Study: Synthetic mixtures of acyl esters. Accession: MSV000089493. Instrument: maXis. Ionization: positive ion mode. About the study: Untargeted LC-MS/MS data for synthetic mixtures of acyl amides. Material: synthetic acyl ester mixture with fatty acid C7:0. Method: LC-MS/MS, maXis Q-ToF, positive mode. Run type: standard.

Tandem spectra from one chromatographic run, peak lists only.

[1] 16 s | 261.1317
BEGIN PEAKS
261.132; 999
174.977; 145
156.966; 85
184.960; 83
202.970; 50
158.983; 45
186.089; 29
259.157; 23
259.109; 22
259.218; 22
END PEAKS

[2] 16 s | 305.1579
BEGIN PEAKS
305.157; 999
152.945; 286
170.956; 235
188.966; 171
233.152; 30
303.139; 28
167.088; 20
155.933; 11
212.041; 10
165.008; 9
END PEAKS

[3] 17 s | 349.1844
BEGIN PEAKS
349.183; 999
177.051; 143
269.138; 110
157.010; 91
226.034; 57
172.951; 41
230.027; 39
233.076; 39
188.065; 38
270.994; 38
END PEAKS

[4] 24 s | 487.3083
BEGIN PEAKS
355.264; 999
356.266; 194
373.279; 106
245.156; 84
408.319; 78
337.253; 62
199.149; 61
209.133; 61
145.101; 61
425.270; 58
END PEAKS

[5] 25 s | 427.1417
BEGIN PEAKS
253.069; 999
235.058; 507
181.010; 246
355.264; 171
209.065; 117
199.020; 113
356.264; 107
211.063; 99
254.072; 96
236.069; 84
END PEAKS

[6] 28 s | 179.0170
BEGIN PEAKS
159.006; 999
174.985; 129
156.974; 95
144.972; 68
168.955; 51
148.002; 45
150.945; 39
END PEAKS

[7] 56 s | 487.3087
BEGIN PEAKS
355.264; 999
356.268; 214
245.155; 103
213.166; 85
337.252; 76
199.146; 63
159.117; 56
373.273; 51
374.277; 47
261.184; 43
END PEAKS

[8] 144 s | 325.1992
BEGIN PEAKS
325.199; 999
233.037; 983
153.069; 885
251.048; 756
152.062; 612
215.025; 467
228.094; 288
155.065; 146
168.051; 142
186.929; 108
END PEAKS

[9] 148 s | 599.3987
BEGIN PEAKS
355.263; 999
356.266; 244
373.274; 198
357.267; 61
245.159; 43
339.208; 40
337.249; 39
273.184; 38
215.185; 33
435.251; 31
END PEAKS

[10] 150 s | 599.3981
BEGIN PEAKS
355.265; 999
356.266; 226
373.270; 131
273.186; 54
339.217; 53
337.255; 53
374.279; 52
435.248; 51
157.100; 50
199.145; 46
END PEAKS

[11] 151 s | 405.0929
BEGIN PEAKS
327.078; 999
153.069; 162
328.082; 156
233.037; 145
251.045; 75
229.102; 59
215.030; 52
329.085; 37
END PEAKS

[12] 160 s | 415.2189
BEGIN PEAKS
341.095; 999
355.215; 372
337.206; 356
319.194; 184
338.213; 94
223.101; 91
247.053; 88
259.121; 86
339.217; 57
356.209; 47
END PEAKS

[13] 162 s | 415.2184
BEGIN PEAKS
341.095; 999
337.206; 317
319.197; 124
265.062; 98
355.220; 98
247.052; 86
267.116; 60
249.104; 59
356.227; 59
152.060; 56
END PEAKS

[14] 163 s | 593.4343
BEGIN PEAKS
321.241; 999
322.244; 226
295.186; 107
339.241; 59
175.070; 52
296.194; 43
323.245; 38
303.220; 32
END PEAKS

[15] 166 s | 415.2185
BEGIN PEAKS
341.093; 999
337.206; 176
247.053; 126
355.216; 123
152.063; 98
241.108; 75
165.070; 70
319.193; 61
228.094; 57
223.104; 56
END PEAKS

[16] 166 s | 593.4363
BEGIN PEAKS
321.240; 999
322.243; 227
295.189; 127
339.240; 74
263.236; 67
175.071; 60
340.239; 33
END PEAKS

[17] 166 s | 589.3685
BEGIN PEAKS
321.239; 999
175.070; 653
317.171; 364
295.188; 112
339.242; 67
321.183; 66
318.172; 60
187.067; 50
586.398; 46
176.073; 45
END PEAKS

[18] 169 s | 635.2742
BEGIN PEAKS
341.093; 999
363.075; 640
355.216; 622
337.204; 450
295.188; 304
339.216; 187
364.080; 174
356.218; 123
365.134; 88
321.238; 86
END PEAKS

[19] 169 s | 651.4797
BEGIN PEAKS
353.230; 999
353.178; 458
335.168; 344
354.233; 282
321.239; 119
322.234; 116
354.180; 79
355.178; 73
339.240; 72
351.178; 67
END PEAKS

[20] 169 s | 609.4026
BEGIN PEAKS
355.218; 999
339.216; 728
337.206; 537
356.219; 185
338.213; 146
319.198; 96
271.118; 88
309.124; 87
340.216; 82
357.223; 76
END PEAKS

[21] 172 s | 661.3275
BEGIN PEAKS
322.236; 999
335.175; 369
321.242; 268
223.085; 262
329.165; 197
205.074; 196
323.239; 168
317.166; 165
187.064; 162
169.053; 158
END PEAKS

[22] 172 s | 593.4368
BEGIN PEAKS
322.236; 999
175.071; 490
321.242; 331
317.173; 203
176.072; 172
318.174; 134
323.239; 130
341.097; 54
323.181; 53
187.068; 51
END PEAKS

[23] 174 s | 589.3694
BEGIN PEAKS
175.071; 999
317.171; 679
187.070; 112
176.073; 95
318.175; 92
333.186; 41
587.403; 39
END PEAKS

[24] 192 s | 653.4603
BEGIN PEAKS
367.246; 999
355.110; 861
368.249; 238
356.113; 173
337.184; 50
369.253; 47
355.195; 43
381.226; 40
368.210; 35
END PEAKS

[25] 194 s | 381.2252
BEGIN PEAKS
381.226; 999
267.157; 319
251.128; 251
268.158; 106
247.246; 86
223.086; 65
339.215; 63
187.067; 61
169.057; 58
231.093; 49
END PEAKS

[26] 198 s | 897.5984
BEGIN PEAKS
335.175; 999
473.280; 787
343.180; 673
611.384; 597
361.190; 569
331.185; 445
317.164; 340
223.086; 301
612.388; 218
299.153; 200
END PEAKS

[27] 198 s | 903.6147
BEGIN PEAKS
331.186; 999
175.070; 249
332.190; 177
END PEAKS

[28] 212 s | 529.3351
BEGIN PEAKS
529.334; 999
355.265; 46
415.302; 28
399.234; 27
378.238; 17
157.122; 16
356.267; 15
181.082; 14
397.297; 13
377.230; 13
END PEAKS

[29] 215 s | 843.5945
BEGIN PEAKS
543.365; 999
544.369; 348
413.266; 103
545.372; 70
414.271; 35
END PEAKS

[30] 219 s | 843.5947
BEGIN PEAKS
543.366; 999
544.369; 344
413.266; 118
545.373; 62
414.272; 36
END PEAKS
